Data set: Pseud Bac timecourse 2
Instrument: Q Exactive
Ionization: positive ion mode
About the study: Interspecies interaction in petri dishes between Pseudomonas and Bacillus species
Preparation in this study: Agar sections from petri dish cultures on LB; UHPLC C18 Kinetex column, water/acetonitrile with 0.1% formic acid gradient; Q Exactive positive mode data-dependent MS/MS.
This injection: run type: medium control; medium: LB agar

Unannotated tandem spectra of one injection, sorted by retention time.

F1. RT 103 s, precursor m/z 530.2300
Mz = { 530.2299,486.2296,86.0965,441.1862,322.1376,361.2210,459.1987,371.2036,171.1138,209.0535,413.1931,296.1234,110.0717,397.1898,84.0448,383.2495,169.7927,326.9115 };
rel_int = { 1.000,0.794,0.300,0.280,0.258,0.142,0.126,0.112,0.098,0.059,0.054,0.038,0.038,0.034,0.033,0.032,0.031,0.030 };

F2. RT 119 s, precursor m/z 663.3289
Mz = { 215.1393,385.2447,279.0909,272.1603,155.0816,204.0440,127.0866,169.1336,86.0966,124.0869,339.2390,156.0112,268.1660 };
rel_int = { 1.000,0.207,0.198,0.159,0.115,0.096,0.078,0.053,0.049,0.031,0.029,0.028,0.028 };

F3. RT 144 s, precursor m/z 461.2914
Mz = { 110.0714,251.1507,223.1557,229.1550,178.1341,348.1916,86.0966,138.0663,206.1289,183.1492,433.2920,319.2128,157.0973,211.1436,83.0606,205.1004,330.1929,166.0613 };
rel_int = { 1.000,0.767,0.586,0.383,0.252,0.081,0.078,0.077,0.072,0.070,0.058,0.054,0.048,0.033,0.033,0.027,0.026,0.025 };

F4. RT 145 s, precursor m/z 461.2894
Mz = { 110.0714,251.1508,223.1555,229.1548,178.1340,348.1887,138.0663,86.0965,433.2907,183.1495,206.1290,319.2123,157.0977,205.1005,166.0613,392.2297,330.1929,211.1449 };
rel_int = { 1.000,0.756,0.546,0.301,0.241,0.127,0.074,0.073,0.065,0.064,0.060,0.057,0.044,0.033,0.028,0.024,0.024,0.022 };

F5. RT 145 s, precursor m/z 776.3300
Mz = { 203.1026,677.2940,411.1876,340.1505,136.0758,548.2517,502.2444,197.1291,225.1222,383.1899,547.2452,631.2828,503.2284,676.2899,419.1924,530.2348,366.1678,88.0391 };
rel_int = { 1.000,0.767,0.548,0.428,0.365,0.314,0.260,0.252,0.224,0.217,0.187,0.172,0.159,0.081,0.078,0.063,0.050,0.048 };

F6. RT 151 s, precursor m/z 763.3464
Mz = { 763.3431,603.2927,746.3207,674.3276,538.2413,342.3164,629.0914,582.3818,136.0820 };
rel_int = { 1.000,0.323,0.289,0.109,0.059,0.051,0.049,0.049,0.043 };

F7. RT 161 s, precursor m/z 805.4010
Mz = { 527.2825,226.1187,534.3077,323.1735,245.1138,115.0873,120.0811,251.1226,217.1332,677.3711,274.7859,126.0554,118.0866,279.1178,188.9740,98.0604,315.1676,91.9085 };
rel_int = { 1.000,0.166,0.131,0.058,0.058,0.048,0.047,0.046,0.045,0.044,0.042,0.041,0.040,0.038,0.038,0.037,0.036,0.035 };

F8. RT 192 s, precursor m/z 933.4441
Mz = { 933.4460,427.1951,655.3223,273.1193,671.3097,829.1679,444.5399,314.3397,100.9245 };
rel_int = { 1.000,0.157,0.120,0.066,0.049,0.031,0.029,0.028,0.027 };

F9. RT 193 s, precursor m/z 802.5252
Mz = { 251.1503,229.1545,183.1495,110.0714,223.1556,211.1438,364.2334,802.5204,342.2382,234.1233,166.0614,178.1340,86.0965,552.3739,574.3711,439.2921,461.2879,138.0664 };
rel_int = { 1.000,0.908,0.679,0.668,0.518,0.418,0.392,0.291,0.288,0.219,0.207,0.179,0.171,0.162,0.160,0.074,0.064,0.052 };

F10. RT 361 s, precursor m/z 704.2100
Mz = { 91.0575,357.0693,299.0597,361.0259,285.0105,355.0697,359.0291,223.0640,356.0714,301.0591,167.0555,225.0433,300.0627,287.0079,286.0115,431.0869,373.0988,360.0314 };
rel_int = { 1.000,0.561,0.541,0.498,0.441,0.440,0.428,0.373,0.367,0.277,0.277,0.234,0.221,0.135,0.115,0.112,0.110,0.106 };

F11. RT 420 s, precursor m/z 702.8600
Mz = { 226.9516,158.9642,90.9767,362.9268,430.9149,227.2012,294.9382 };
rel_int = { 1.000,0.596,0.446,0.156,0.034,0.022,0.021 };

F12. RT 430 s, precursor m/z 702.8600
Mz = { 226.9517,158.9641,90.9766,362.9268,227.2015,430.9125,294.9379 };
rel_int = { 1.000,0.496,0.364,0.184,0.053,0.050,0.021 };

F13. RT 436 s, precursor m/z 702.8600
Mz = { 226.9518,158.9643,90.9767,362.9268,227.2011,294.9384,430.9154 };
rel_int = { 1.000,0.589,0.402,0.242,0.053,0.029,0.022 };

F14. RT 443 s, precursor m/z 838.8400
Mz = { 226.9517,158.9643,90.9767,362.9288,430.9131,707.4393,269.0618 };
rel_int = { 1.000,0.400,0.281,0.278,0.185,0.026,0.020 };

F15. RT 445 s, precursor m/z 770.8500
Mz = { 226.9518,158.9643,90.9768,362.9256,430.9153,294.9391,283.2643,465.8251,734.9879 };
rel_int = { 1.000,0.459,0.333,0.181,0.103,0.045,0.026,0.022,0.021 };

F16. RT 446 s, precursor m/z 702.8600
Mz = { 226.9519,158.9642,90.9767,362.9268,227.2016,430.9153,294.9397 };
rel_int = { 1.000,0.556,0.363,0.179,0.052,0.027,0.026 };

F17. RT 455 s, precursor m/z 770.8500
Mz = { 226.9519,158.9642,90.9767,362.9258,430.9137,294.9385,381.0601,649.5984 };
rel_int = { 1.000,0.473,0.354,0.210,0.115,0.028,0.022,0.021 };

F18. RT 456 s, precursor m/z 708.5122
Mz = { 495.2661,439.2037,607.3919,551.3291,663.4535,383.1417,327.0780,200.9520 };
rel_int = { 1.000,0.568,0.561,0.478,0.340,0.289,0.107,0.063 };

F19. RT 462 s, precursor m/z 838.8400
Mz = { 226.9518,158.9643,90.9767,362.9268,430.9142,294.9386 };
rel_int = { 1.000,0.481,0.348,0.240,0.173,0.053 };

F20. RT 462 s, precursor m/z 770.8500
Mz = { 226.9518,158.9643,90.9767,362.9268,430.9142,294.9388 };
rel_int = { 1.000,0.557,0.398,0.202,0.098,0.038 };

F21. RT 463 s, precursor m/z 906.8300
Mz = { 226.9519,158.9643,90.9768,362.9270,430.9144,294.9391,498.9041 };
rel_int = { 1.000,0.432,0.271,0.222,0.195,0.030,0.025 };
